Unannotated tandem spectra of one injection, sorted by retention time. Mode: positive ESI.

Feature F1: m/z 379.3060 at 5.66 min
81.0707(0.499)
121.0666(0.550)
184.1190(0.951)
187.0019(0.525)
197.9915(0.809)
208.0526(0.611)
230.9274(0.562)
252.1782(0.923)
253.1941(1.000)
266.1919(0.564)
294.2327(0.524)
308.2440(0.614)
336.0823(0.568)
341.1857(0.778)

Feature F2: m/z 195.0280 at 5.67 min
105.0721(0.049)
110.0633(0.036)
110.0710(0.043)
113.9631(0.095)
138.0653(1.000)
139.0682(0.130)
155.0868(0.056)
169.0967(0.069)
179.0815(0.035)

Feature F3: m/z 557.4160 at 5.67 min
116.9702(0.219)
145.0633(0.188)
279.1644(0.328)
283.1612(0.188)
301.1810(0.256)
327.1193(0.228)
417.2832(0.184)
469.0762(0.186)
511.3883(0.286)
538.5229(0.184)
539.3816(0.233)
539.5256(0.395)
542.0891(0.156)
557.4093(1.000)

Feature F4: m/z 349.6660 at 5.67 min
109.1004(0.230)
131.0827(0.270)
202.1118(0.179)
237.1681(0.286)
251.1845(0.167)
265.0749(0.194)
265.1982(0.204)
289.7433(0.345)
308.1544(0.183)
311.0386(0.246)
311.1567(0.837)
312.1749(0.406)
312.3245(1.000)
324.1320(0.187)

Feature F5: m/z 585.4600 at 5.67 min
157.0963(0.367)
264.2736(0.268)
265.0708(0.271)
282.2799(0.340)
283.2960(0.273)
295.1726(0.265)
300.2978(0.396)
552.4142(0.349)
553.4146(0.395)
566.5299(0.326)
566.5502(1.000)
567.5463(0.883)
567.5746(0.355)
568.4177(0.568)

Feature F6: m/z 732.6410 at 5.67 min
184.0738(1.000)
184.0868(0.349)
185.0817(0.248)
266.0630(0.248)
322.2362(0.258)
329.2539(0.271)
470.3414(0.402)
470.3646(0.224)
479.5071(0.210)
483.3754(0.329)
499.3951(0.210)
502.3244(0.210)
631.3732(0.254)
657.3491(0.207)

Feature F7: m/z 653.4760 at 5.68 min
155.1142(0.515)
184.0708(0.327)
199.0776(0.691)
251.1719(0.421)
265.0738(0.308)
285.1917(0.861)
502.3079(0.305)
569.3880(0.308)
593.4654(0.352)
613.4155(1.000)
618.4176(0.534)
636.3910(0.364)
637.4636(0.980)
637.4885(0.337)

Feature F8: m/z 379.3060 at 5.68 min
109.1035(0.495)
110.0254(0.489)
133.1082(0.470)
197.1323(0.399)
211.1497(0.441)
214.1711(0.487)
227.1780(0.362)
252.1820(0.681)
255.2077(0.416)
267.2026(0.378)
282.7955(0.436)
284.2431(0.547)
294.2268(1.000)
337.1751(0.367)

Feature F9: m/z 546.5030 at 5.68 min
235.2077(0.131)
252.2321(0.513)
259.2444(0.196)
276.2692(1.000)
277.2745(0.254)
293.1522(0.095)
294.2741(0.122)
311.1630(0.151)
348.2897(0.316)
482.4749(0.198)
498.4692(0.125)
510.4637(0.337)
528.4754(0.823)
529.4794(0.172)

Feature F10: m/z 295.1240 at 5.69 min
143.0844(0.137)
193.0991(0.132)
197.1320(0.336)
211.1132(0.308)
225.1285(0.239)
235.1455(0.160)
249.1615(0.140)
256.2577(0.335)
256.2689(0.263)
267.1731(1.000)
267.1887(0.212)
268.1755(0.491)
277.1560(0.201)
283.1665(0.279)

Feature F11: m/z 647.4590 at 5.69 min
360.2820(0.583)
374.1665(1.000)
377.1271(0.660)
393.2387(0.713)
493.1602(0.774)
510.2854(0.678)
519.3054(0.644)
565.2132(0.605)
603.2191(0.746)
613.4587(0.618)
617.6479(0.748)
621.3412(0.609)
628.9061(0.624)
629.4372(0.595)

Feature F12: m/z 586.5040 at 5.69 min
179.1381(0.450)
207.1128(0.950)
209.0960(0.486)
265.0724(0.552)
265.2629(0.997)
295.1686(0.857)
443.2569(0.628)
478.3904(0.493)
515.2794(0.614)
548.3112(0.486)
557.4024(0.571)
567.5563(0.436)
568.4116(1.000)
569.4117(0.843)

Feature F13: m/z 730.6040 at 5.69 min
84.0793(0.057)
113.0644(0.084)
124.9981(0.059)
184.0733(1.000)
470.3411(0.088)
470.3583(0.077)
498.3787(0.098)
569.3746(0.080)
590.4761(0.090)
645.3739(0.075)
673.5035(0.104)
689.4149(0.241)
689.4411(0.132)
690.4182(0.123)

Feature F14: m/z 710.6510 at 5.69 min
300.2913(0.294)
314.1381(0.556)
446.3420(0.265)
456.3712(0.264)
472.3730(0.294)
474.3823(1.000)
629.3458(0.273)
657.2539(0.351)
668.4510(0.975)
668.4783(0.524)
669.4391(0.305)
669.4670(0.291)
670.4750(0.328)
670.5020(0.456)

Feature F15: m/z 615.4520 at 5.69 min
159.1156(0.532)
262.2459(0.472)
266.1602(0.721)
295.1717(0.458)
337.2782(0.472)
341.3324(0.546)
377.3217(0.594)
542.4746(0.647)
555.3917(0.539)
573.4424(0.661)
574.4816(0.730)
575.4946(1.000)
596.4722(0.505)
615.4448(0.974)

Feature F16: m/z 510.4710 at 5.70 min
108.0946(0.034)
160.0751(0.062)
174.0474(0.063)
174.0572(0.144)
201.0633(0.115)
202.0830(0.083)
211.1970(0.044)
229.0276(0.057)
259.2430(0.048)
276.2673(0.085)
331.1790(0.056)
468.3521(0.057)
495.4949(0.065)
510.4655(1.000)

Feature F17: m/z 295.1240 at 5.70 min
150.0961(0.090)
159.0830(0.120)
183.1195(0.152)
207.1171(0.112)
211.1109(0.167)
221.1309(0.095)
225.1597(0.153)
235.1505(0.092)
239.1087(0.124)
256.2640(0.127)
267.1754(1.000)
268.1761(0.214)
277.1570(0.120)
283.1707(0.111)

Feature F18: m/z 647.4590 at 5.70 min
131.0891(0.432)
243.0480(0.596)
295.1780(0.742)
351.2577(0.728)
373.1604(1.000)
375.1349(0.707)
401.1374(0.958)
449.1968(0.574)
485.2625(0.612)
491.8838(0.732)
501.2742(0.638)
628.9313(0.723)
637.4065(0.470)
640.3923(0.552)

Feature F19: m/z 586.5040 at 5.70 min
99.0792(0.482)
264.2641(0.372)
279.1694(0.440)
295.1516(0.398)
295.1705(1.000)
309.1841(0.384)
365.3317(0.561)
414.3840(0.508)
445.2101(0.407)
548.2635(0.359)
557.3825(0.828)
557.4214(0.548)
568.4097(0.435)
569.4165(0.508)

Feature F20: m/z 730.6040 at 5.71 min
86.0977(0.102)
184.0728(1.000)
319.9064(0.064)
322.1501(0.057)
453.1715(0.085)
470.3490(0.071)
498.3633(0.069)
502.3125(0.061)
569.3719(0.120)
576.5126(0.055)
593.0500(0.059)
689.3837(0.063)
689.4313(0.130)
690.4469(0.155)

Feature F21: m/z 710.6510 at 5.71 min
276.2643(0.265)
377.3142(0.145)
439.2216(0.191)
454.3535(0.298)
456.3714(0.159)
474.3763(0.696)
502.3274(0.150)
528.3533(0.166)
599.4357(0.223)
604.2817(0.145)
631.3629(0.154)
668.4569(1.000)
669.4563(0.403)
672.3758(0.284)

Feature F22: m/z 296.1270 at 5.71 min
107.0890(0.222)
119.0831(0.171)
159.1157(0.132)
183.1203(0.125)
197.1307(0.142)
211.1145(0.207)
235.1472(0.231)
239.1498(0.125)
249.1654(0.134)
256.2601(0.374)
267.1750(1.000)
268.1780(0.395)
277.1590(0.382)
283.1706(0.269)

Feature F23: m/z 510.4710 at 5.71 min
173.0721(0.021)
174.0515(0.081)
202.0886(0.118)
203.0784(0.025)
219.1058(0.028)
276.2687(0.116)
277.2719(0.034)
364.1174(0.032)
377.3222(0.029)
387.1431(0.038)
425.4119(0.026)
452.8736(0.029)
468.3490(0.037)
510.4664(1.000)

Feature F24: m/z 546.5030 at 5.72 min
252.2314(0.576)
253.2341(0.174)
259.2414(0.180)
276.2694(1.000)
277.2721(0.280)
293.1484(0.176)
294.2794(0.109)
348.2934(0.168)
482.4809(0.100)
498.4667(0.136)
510.4610(0.394)
511.4692(0.166)
528.4763(0.864)
529.4798(0.322)

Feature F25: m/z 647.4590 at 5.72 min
105.0590(0.505)
184.0688(0.558)
271.0763(0.434)
295.1666(0.925)
327.2043(0.492)
351.2551(1.000)
352.2340(0.380)
373.1620(0.430)
377.1153(0.415)
419.1236(0.595)
419.1415(0.363)
501.2745(0.349)
609.4639(0.470)
630.4485(0.380)

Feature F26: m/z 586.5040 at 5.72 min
147.0778(0.457)
161.0555(0.583)
168.0844(0.735)
233.0996(0.663)
283.1664(0.616)
413.3748(0.767)
467.3397(0.484)
507.2718(0.735)
517.3732(0.610)
550.3891(0.921)
557.4128(0.585)
567.5548(0.927)
568.4070(1.000)
569.4087(0.695)

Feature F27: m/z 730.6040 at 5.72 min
86.0962(0.066)
184.0727(1.000)
281.0998(0.140)
296.1237(0.076)
428.3001(0.076)
470.3497(0.102)
480.3666(0.076)
498.3750(0.128)
502.3308(0.096)
575.5126(0.049)
576.5024(0.061)
689.4233(0.369)
690.4182(0.086)
714.5173(0.056)

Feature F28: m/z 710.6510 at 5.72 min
194.0543(0.128)
236.1459(0.195)
292.1176(0.184)
377.3184(0.103)
377.3390(0.104)
419.6913(0.160)
474.3830(0.352)
627.2397(0.139)
663.4955(0.138)
667.4606(0.117)
668.4558(1.000)
669.4554(0.213)
695.3051(0.110)
696.5076(0.104)

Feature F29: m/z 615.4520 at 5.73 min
161.0818(0.348)
238.1105(0.348)
247.9912(1.000)
262.1823(0.486)
293.0357(0.700)
313.1816(0.324)
331.1176(0.343)
358.2498(0.576)
496.5402(0.452)
497.1740(0.314)
503.3464(0.324)
574.4812(0.652)
575.4913(0.629)
597.4906(0.562)

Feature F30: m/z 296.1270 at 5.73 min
155.0836(0.094)
169.1024(0.148)
185.0935(0.088)
197.1344(0.097)
199.1116(0.093)
211.1097(0.096)
212.1102(0.121)
225.1280(0.088)
249.1662(0.187)
256.2636(0.214)
267.1744(1.000)
268.1785(0.182)
277.1650(0.127)
283.1712(0.163)

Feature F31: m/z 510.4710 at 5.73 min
146.0641(0.022)
160.0756(0.033)
174.0567(0.082)
202.0870(0.125)
230.0751(0.053)
259.2411(0.042)
274.2397(0.023)
274.2581(0.019)
276.2663(0.112)
424.4167(0.017)
468.3559(0.024)
491.3358(0.029)
496.4938(0.020)
510.4657(1.000)

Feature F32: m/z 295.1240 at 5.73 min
158.0755(0.084)
197.1341(0.082)
211.1102(0.196)
225.1286(0.100)
235.1478(0.133)
239.1052(0.095)
239.1486(0.105)
249.1640(0.132)
253.1588(0.139)
256.2602(0.268)
267.1740(1.000)
268.1745(0.124)
277.1570(0.086)
283.1709(0.206)

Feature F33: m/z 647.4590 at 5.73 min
160.0805(0.385)
184.0711(0.434)
205.0879(0.419)
225.1694(0.399)
244.1611(0.500)
253.1615(0.341)
351.2573(0.743)
499.2974(1.000)
501.7828(0.471)
502.2778(0.366)
502.7919(0.356)
603.3581(0.366)
613.4719(0.572)
614.4541(0.517)

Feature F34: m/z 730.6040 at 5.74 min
184.0714(1.000)
209.0975(0.058)
470.3096(0.058)
470.3369(0.148)
470.3578(0.089)
498.3815(0.066)
657.3804(0.067)
679.4643(0.061)
688.4291(0.053)
689.3972(0.080)
689.4307(0.121)
690.4205(0.091)
696.3240(0.056)
707.4198(0.054)

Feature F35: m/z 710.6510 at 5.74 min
218.1332(0.287)
263.1557(0.403)
276.2711(0.392)
373.1081(0.475)
446.3573(0.301)
473.3554(0.369)
474.3821(0.980)
475.3648(0.299)
668.4185(0.409)
668.4391(0.862)
668.4648(0.877)
669.4692(0.280)
670.4781(1.000)
694.4853(0.296)

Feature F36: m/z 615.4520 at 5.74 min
117.0720(0.540)
147.1231(0.506)
169.1042(0.552)
245.1224(0.799)
261.2237(0.733)
339.2950(0.678)
502.3365(0.533)
532.3576(0.429)
573.3835(0.576)
574.4767(1.000)
575.4037(0.504)
575.4761(0.614)
597.4769(0.548)
599.5042(0.481)

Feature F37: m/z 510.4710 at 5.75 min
148.0364(0.030)
160.0778(0.031)
174.0536(0.053)
177.1086(0.015)
191.0842(0.016)
202.0842(0.053)
276.2660(0.107)
329.1674(0.015)
330.2767(0.014)
331.2875(0.016)
468.3523(0.042)
478.3140(0.015)
495.4937(0.038)
510.4654(1.000)

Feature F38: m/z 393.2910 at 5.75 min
145.0994(0.053)
155.0862(0.045)
171.0807(0.062)
173.0951(1.000)
174.0979(0.095)
213.1286(0.058)
267.1714(0.041)
268.1792(0.045)
269.1946(0.032)
375.3098(0.035)
377.3168(0.048)

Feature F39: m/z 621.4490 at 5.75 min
85.0594(0.314)
169.1027(0.228)
183.8955(0.496)
185.1082(0.227)
195.0538(0.519)
199.1516(0.223)
213.0617(1.000)
238.1324(0.423)
267.1779(0.269)
291.1331(0.241)
403.2144(0.719)
419.7675(0.219)
604.3613(0.308)
604.4048(0.374)

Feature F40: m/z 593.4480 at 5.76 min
109.0969(0.427)
145.1021(0.418)
187.0767(0.453)
265.1208(0.573)
269.0558(0.440)
279.1699(0.698)
283.2380(0.404)
295.1696(0.797)
313.1792(1.000)
413.3802(0.448)
439.2764(0.396)
513.3021(0.502)
558.4012(0.401)
575.4229(0.898)

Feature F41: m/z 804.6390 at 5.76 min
184.0729(0.062)
465.2310(0.114)
599.4963(0.251)
600.5065(0.075)
601.5153(0.145)
621.4852(0.989)
622.4883(0.509)
623.4990(1.000)
624.4961(0.101)
745.4742(0.531)
746.4836(0.207)
747.4930(0.432)
748.1325(0.060)
748.4922(0.160)

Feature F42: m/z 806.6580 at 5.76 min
146.9837(0.093)
392.1406(0.054)
600.5051(0.073)
601.5187(0.104)
621.4754(0.098)
622.4740(0.133)
622.4995(0.168)
623.4953(1.000)
623.5364(0.112)
624.5020(0.479)
746.4810(0.126)
747.4860(0.386)
748.4996(0.262)
749.4941(0.114)

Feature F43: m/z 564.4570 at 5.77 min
161.0564(0.306)
227.0823(0.496)
254.0696(0.847)
254.0878(0.275)
265.1552(0.630)
282.2803(0.401)
284.2992(1.000)
293.1565(0.590)
307.1638(0.817)
335.1014(0.342)
440.2172(0.374)
483.1494(0.401)
488.2510(0.487)
520.2950(0.315)

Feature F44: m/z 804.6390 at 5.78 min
146.9838(0.128)
465.2397(0.076)
599.4939(0.082)
601.5208(0.161)
621.4849(1.000)
622.4868(0.528)
623.4969(0.633)
624.5059(0.130)
649.3721(0.078)
723.3643(0.079)
724.3884(0.096)
745.4708(0.396)
746.4771(0.331)
747.4902(0.544)

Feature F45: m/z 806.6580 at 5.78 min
177.0548(0.047)
267.1736(0.045)
600.4977(0.057)
601.5250(0.069)
602.5202(0.059)
622.4902(0.338)
623.5038(1.000)
624.4856(0.069)
624.5099(0.215)
625.5108(0.057)
746.4916(0.178)
747.4879(0.451)
748.4913(0.155)
748.5159(0.060)

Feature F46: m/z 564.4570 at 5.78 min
117.0641(0.378)
175.0783(0.533)
264.2684(0.461)
265.1595(0.514)
275.1401(0.924)
281.2940(0.418)
282.2804(0.482)
293.1552(0.640)
294.1547(0.608)
300.2903(0.712)
307.1679(1.000)
311.1671(0.788)
329.1810(0.442)
442.7984(0.390)

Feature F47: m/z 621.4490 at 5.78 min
213.0642(1.000)
602.4081(0.437)

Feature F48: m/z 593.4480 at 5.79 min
212.1066(0.494)
253.1492(0.431)
267.1683(0.419)
277.1525(0.397)
279.1710(0.425)
295.1664(1.000)
295.2334(0.389)
327.3338(0.713)
412.4182(0.542)
535.4254(0.538)
554.2928(0.457)
555.4063(0.389)
575.4029(0.804)
576.3989(0.756)

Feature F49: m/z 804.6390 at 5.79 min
146.9835(0.056)
375.1311(0.054)
599.5006(0.216)
600.5051(0.057)
601.5190(0.085)
621.4861(1.000)
622.4893(0.406)
623.5003(0.707)
624.5051(0.225)
723.3789(0.093)
745.4751(0.562)
746.4794(0.224)
747.4918(0.338)
748.5015(0.058)

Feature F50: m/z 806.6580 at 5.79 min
146.9821(0.089)
465.2607(0.084)
473.1585(0.052)
600.4919(0.063)
601.5204(0.156)
621.4749(0.062)
622.4935(0.182)
623.4990(1.000)
624.5020(0.257)
746.4570(0.066)
746.4871(0.148)
747.4653(0.138)
747.4946(0.449)
748.4948(0.197)

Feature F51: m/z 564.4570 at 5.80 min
161.0567(0.448)
175.0768(0.705)
249.1611(0.715)
254.0815(0.829)
265.1594(0.565)
275.1416(0.958)
276.2682(0.628)
282.2747(0.422)
293.1555(0.713)
307.1628(1.000)
308.1778(0.509)
311.1776(0.485)
441.7986(0.777)
528.4828(0.461)

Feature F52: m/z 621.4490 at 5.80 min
159.0817(0.361)
167.0600(0.481)
195.0526(0.530)
213.0640(1.000)
213.0745(0.323)
343.0940(0.337)
376.1940(0.375)
406.1101(0.313)
604.4084(0.385)
605.3743(0.299)

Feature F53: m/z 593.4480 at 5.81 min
137.0823(0.459)
167.0851(0.385)
196.1235(0.436)
267.1714(0.681)
272.2472(0.843)
277.1492(0.930)
279.1729(0.663)
282.2326(0.810)
295.1692(0.784)
297.1707(0.714)
557.4086(0.833)
558.3935(0.422)
575.4054(1.000)
576.4142(0.601)

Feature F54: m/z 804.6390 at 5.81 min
146.9846(0.046)
599.5104(0.052)
600.4912(0.077)
601.5123(0.078)
621.4836(1.000)
622.4854(0.349)
623.4985(0.620)
624.5037(0.267)
632.3562(0.038)
722.3810(0.037)
745.4721(0.489)
746.4801(0.183)
747.4903(0.312)
748.4938(0.117)

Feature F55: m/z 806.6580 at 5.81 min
87.1052(0.047)
146.9817(0.052)
184.0717(0.054)
601.5110(0.222)
603.5252(0.038)
621.4859(0.075)
622.4839(0.369)
623.4951(1.000)
624.5056(0.364)
724.3774(0.038)
725.3649(0.052)
746.4800(0.076)
747.4918(0.345)
748.4899(0.129)

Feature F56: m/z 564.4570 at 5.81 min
73.0302(0.695)
145.0979(0.570)
159.0820(0.972)
165.0529(0.674)
184.0713(0.556)
197.1018(0.965)
223.1121(0.597)
245.0943(0.658)
265.1599(0.658)
275.1445(0.855)
300.2911(0.764)
327.1482(0.806)
549.4033(1.000)
550.4028(0.868)

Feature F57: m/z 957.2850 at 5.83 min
145.0599(0.052)
239.2433(0.040)
373.6674(0.059)
374.1602(0.044)
511.2993(0.053)
587.3524(0.041)
646.4147(0.070)
647.4157(1.000)
647.9180(0.663)
648.4215(0.636)
648.9162(0.472)
649.4184(0.170)
657.3707(0.040)
955.7303(0.058)

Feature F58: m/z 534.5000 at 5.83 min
133.0985(0.173)
211.1168(0.326)
237.9675(0.211)
259.2521(0.193)
262.2544(1.000)
263.2491(0.702)
276.2645(0.558)
291.1284(0.283)
295.2845(0.245)
437.2117(0.176)
495.3393(0.188)
497.2715(0.262)
507.1391(0.228)
516.4745(0.528)

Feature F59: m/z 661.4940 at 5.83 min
621.4131(1.000)
622.4160(0.368)
623.4188(0.061)

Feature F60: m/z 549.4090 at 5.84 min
143.0872(0.145)
197.1324(0.156)
239.1418(0.128)
265.1210(0.372)
265.1600(0.468)
267.1737(0.177)
268.1815(0.125)
293.1543(1.000)
294.1603(0.139)
295.1694(0.476)
311.1637(0.573)
312.1624(0.136)
523.4211(0.156)
530.4865(0.138)

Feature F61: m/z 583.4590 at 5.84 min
195.1362(0.183)
249.1635(0.284)
253.1486(0.260)
253.1626(0.258)
264.2704(0.164)
267.1756(0.251)
295.1692(0.402)
327.2019(0.171)
523.4051(0.189)
551.4061(1.000)
552.4120(0.500)
566.5493(0.308)
567.5582(0.223)
583.4661(0.200)

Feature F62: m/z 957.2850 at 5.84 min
295.1676(0.083)
373.1646(0.081)
411.6865(0.087)
501.2764(0.075)
510.2975(0.059)
647.4141(0.778)
647.9186(1.000)
648.4171(0.775)
648.9054(0.430)
648.9330(0.141)
649.4145(0.209)
649.9221(0.082)
650.9186(0.075)
657.3588(0.086)

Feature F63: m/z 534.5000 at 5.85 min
221.0994(0.525)
225.9326(0.279)
245.2275(0.559)
260.2505(0.312)
262.2539(1.000)
263.2539(0.855)
276.2642(0.760)
277.1700(0.312)
297.0855(0.389)
337.2813(0.311)
434.2401(0.294)
495.3565(0.624)
497.2776(0.364)
515.3686(0.297)

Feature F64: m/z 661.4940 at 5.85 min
621.4122(1.000)
622.4139(0.377)
623.4190(0.068)

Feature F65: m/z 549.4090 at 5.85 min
197.1346(0.150)
223.1061(0.120)
237.1300(0.129)
237.1623(0.124)
265.1241(0.189)
265.1569(0.371)
267.1726(0.330)
275.1432(0.166)
276.2697(0.137)
293.1538(1.000)
294.1604(0.200)
295.1684(0.295)
311.1639(0.652)
312.1723(0.137)

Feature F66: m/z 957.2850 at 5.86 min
121.0605(0.060)
295.1687(0.056)
385.2513(0.082)
491.1872(0.057)
501.7932(0.071)
510.7997(0.068)
616.3851(0.055)
647.4181(0.917)
647.9156(1.000)
648.4170(0.716)
648.9169(0.266)
649.4180(0.271)
649.9229(0.172)
828.5045(0.069)

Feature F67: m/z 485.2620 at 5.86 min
148.9967(0.044)
255.1733(0.019)
306.9708(0.032)
337.2740(0.063)
339.2867(0.103)
339.3029(0.023)
367.2190(0.022)
377.2706(0.064)
431.2815(0.033)
466.4771(0.021)
467.2542(0.061)
467.3035(0.040)
467.3527(0.023)
485.2628(1.000)

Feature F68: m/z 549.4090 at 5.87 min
171.0789(0.139)
195.1212(0.097)
237.0883(0.109)
237.1646(0.093)
249.1600(0.135)
265.1570(0.311)
267.1757(0.325)
293.1531(1.000)
295.1667(0.215)
295.1787(0.148)
311.1632(0.584)
312.1581(0.098)
523.4156(0.117)
530.4728(0.095)

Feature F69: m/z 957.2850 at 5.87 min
83.0806(0.093)
374.1624(0.084)
392.1027(0.084)
510.2964(0.101)
510.7908(0.124)
647.4163(1.000)
647.7603(0.052)
647.9146(0.822)
648.4173(0.890)
648.9090(0.342)
649.4103(0.157)
650.4082(0.053)
657.3574(0.078)
659.3345(0.087)

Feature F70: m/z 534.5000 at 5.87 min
81.0715(0.275)
95.0833(0.481)
111.1161(0.227)
147.1177(0.222)
161.1364(0.275)
259.2215(0.222)
259.2353(0.269)
262.2504(0.930)
263.2567(0.392)
276.2647(1.000)
277.1530(0.336)
281.2721(0.243)
294.2918(0.465)
495.3080(0.392)

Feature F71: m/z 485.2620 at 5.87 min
148.9997(0.077)
175.0870(0.018)
191.0917(0.030)
312.2978(0.022)
337.2754(0.071)
339.2987(0.043)
360.1092(0.021)
361.1015(0.022)
431.2777(0.019)
439.2181(0.018)
444.8802(0.020)
454.3364(0.025)
467.2565(0.047)
485.2632(1.000)

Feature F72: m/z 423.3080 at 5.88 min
244.1444(0.035)
283.1690(0.124)
297.1837(0.035)
298.1919(1.000)
299.1948(0.215)

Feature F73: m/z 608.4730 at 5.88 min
145.0640(0.380)
221.1303(0.404)
249.1260(0.417)
249.1632(0.711)
277.1569(1.000)
278.1649(0.337)
279.1725(0.315)
295.1686(0.405)
309.1851(0.561)
557.3987(0.652)
575.4080(0.381)
576.4159(0.330)
589.4230(0.445)
590.4264(0.422)

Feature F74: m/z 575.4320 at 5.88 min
93.0753(0.128)
143.0838(0.111)
145.0658(0.119)
147.0795(0.125)
157.0959(0.113)
249.1284(0.135)
277.1580(0.183)
279.1716(0.274)
529.3976(0.207)
539.3853(0.226)
540.3849(0.167)
557.3977(1.000)
558.3992(0.351)
559.4128(0.156)

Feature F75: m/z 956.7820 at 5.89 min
253.1566(0.050)
382.1595(0.048)
402.1211(0.045)
510.8046(0.041)
647.4165(1.000)
647.7334(0.052)
647.9169(0.604)
648.4136(0.622)
648.9125(0.376)
649.4146(0.124)
657.3774(0.041)
687.3777(0.043)
690.4136(0.049)
948.5333(0.066)

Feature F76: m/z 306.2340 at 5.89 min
99.9605(0.206)
193.0495(0.233)
207.1198(0.262)
222.1886(0.283)
235.1469(0.416)
240.1043(0.186)
249.1201(0.191)
249.1673(1.000)
265.1286(0.223)
267.1379(0.363)
277.1617(0.497)
281.1476(0.207)
287.1619(0.183)
306.2345(0.169)

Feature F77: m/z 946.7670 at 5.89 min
79.0480(0.112)
348.7665(0.086)
501.7872(0.060)
510.3065(0.078)
551.4254(0.064)
628.3972(0.063)
638.4303(0.099)
638.9301(0.143)
647.4186(1.000)
647.9167(0.751)
648.4152(0.625)
648.9214(0.460)
649.4149(0.402)
676.3516(0.116)

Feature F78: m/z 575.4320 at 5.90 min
121.1000(0.113)
145.0647(0.141)
197.0963(0.099)
239.1426(0.144)
277.1585(0.148)
279.1754(0.301)
280.1865(0.112)
281.1917(0.095)
295.1703(0.133)
297.1828(0.095)
529.4044(0.155)
539.3820(0.152)
557.3986(1.000)
558.4020(0.366)

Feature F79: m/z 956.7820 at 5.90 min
97.1040(0.067)
295.1658(0.076)
373.1679(0.118)
459.8251(0.073)
517.8037(0.095)
647.3378(0.063)
647.4169(1.000)
647.9165(0.747)
648.4097(0.659)
648.9133(0.266)
649.4117(0.225)
649.4626(0.073)
649.9198(0.137)
659.3448(0.069)

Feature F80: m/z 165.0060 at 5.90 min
67.9313(0.141)
94.9434(0.141)
96.9400(0.342)
108.9590(0.131)
123.0469(0.136)
124.9607(0.333)
125.0011(0.155)
126.0464(0.500)
127.0537(0.790)
139.0550(0.155)
148.0867(0.145)
152.0636(0.441)
153.0690(1.000)
154.0794(0.304)

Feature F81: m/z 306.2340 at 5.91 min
193.0300(0.400)
193.0516(0.865)
193.1042(0.789)
207.1174(0.549)
209.1281(0.459)
213.0905(0.742)
221.1328(0.636)
223.1527(0.660)
249.1350(0.397)
249.1670(1.000)
265.0733(0.518)
275.1342(0.564)
275.1530(0.584)
306.2332(0.747)

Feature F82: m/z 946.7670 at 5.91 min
267.1905(0.069)
373.6648(0.080)
510.3145(0.073)
601.4407(0.090)
638.4086(0.092)
638.4310(0.105)
638.9290(0.088)
647.4155(1.000)
647.9176(0.632)
648.4235(0.673)
648.9202(0.468)
649.3798(0.100)
649.4153(0.246)
649.9161(0.187)

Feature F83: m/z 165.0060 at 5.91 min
82.0640(0.276)
83.9841(0.333)
97.9488(0.340)
110.9446(0.293)
111.0447(0.536)
124.9524(0.415)
127.0574(0.561)
128.0614(0.415)
135.0407(0.301)
145.0678(0.441)
149.0840(0.390)
152.0627(1.000)
153.0714(0.553)
154.0749(0.244)

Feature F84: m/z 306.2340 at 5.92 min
138.0907(0.268)
149.0253(0.798)
165.0686(0.411)
175.0742(0.407)
176.0784(0.322)
184.8767(0.282)
193.0502(1.000)
235.1497(0.799)
236.1445(0.351)
247.1537(0.310)
249.1637(0.944)
265.1193(0.522)
275.1469(0.280)
277.1485(0.316)

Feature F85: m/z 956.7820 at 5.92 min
184.0742(0.094)
266.1588(0.071)
360.1877(0.064)
584.2873(0.082)
607.4343(0.113)
647.4147(1.000)
647.4357(0.283)
647.9164(0.768)
648.4192(0.921)
648.9165(0.299)
649.4197(0.182)
649.9167(0.163)
650.4125(0.090)
659.3450(0.114)

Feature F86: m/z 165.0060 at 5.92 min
84.9363(0.376)
124.9521(0.601)
124.9615(0.235)
126.0474(0.339)
127.0536(1.000)
140.0473(0.256)
141.0663(0.676)
141.0760(0.301)
142.9668(0.334)
145.0617(0.565)
152.0610(0.493)
154.0754(0.721)

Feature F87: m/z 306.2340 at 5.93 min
140.9809(0.503)
159.0818(0.782)
169.0961(0.503)
207.1137(0.780)
222.1858(0.660)
227.1119(0.497)
235.1453(0.789)
249.1566(1.000)
249.1698(0.629)
267.1021(0.592)
267.1312(0.592)
275.1405(0.657)
278.1721(0.599)
306.2349(0.538)

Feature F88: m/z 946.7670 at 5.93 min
233.1454(0.058)
287.0784(0.101)
295.1683(0.079)
352.1013(0.066)
491.3720(0.092)
502.2992(0.119)
638.4222(0.177)
640.9413(0.062)
647.4154(1.000)
647.9170(0.544)
648.4156(0.453)
648.9158(0.573)
649.4125(0.107)
649.9120(0.153)

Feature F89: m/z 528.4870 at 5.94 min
252.2317(0.185)
253.2357(0.063)
259.2416(0.112)
276.2690(1.000)
277.2715(0.208)
482.4730(0.268)
483.4727(0.113)
510.4652(0.736)
511.4701(0.303)
512.4736(0.053)

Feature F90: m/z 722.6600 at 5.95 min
349.1611(0.240)
426.2707(0.364)
442.3479(0.241)
442.3655(0.236)
460.3618(0.945)
461.3638(1.000)
474.3941(0.531)
480.3641(0.284)
498.3799(0.435)
608.3852(0.333)
636.2029(0.410)
661.3694(0.235)
704.4779(0.379)
705.4387(0.266)

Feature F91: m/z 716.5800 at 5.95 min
184.0709(0.144)
218.0125(0.055)
298.0714(0.119)
456.3246(0.065)
575.5001(1.000)
576.5021(0.395)
577.5131(0.105)
578.5197(0.097)
621.4333(0.046)
672.4891(0.228)
673.4891(0.057)
674.4949(0.051)
684.4563(0.045)
698.5185(0.056)

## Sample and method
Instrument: Xevo TQ MS
Run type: blank
Study: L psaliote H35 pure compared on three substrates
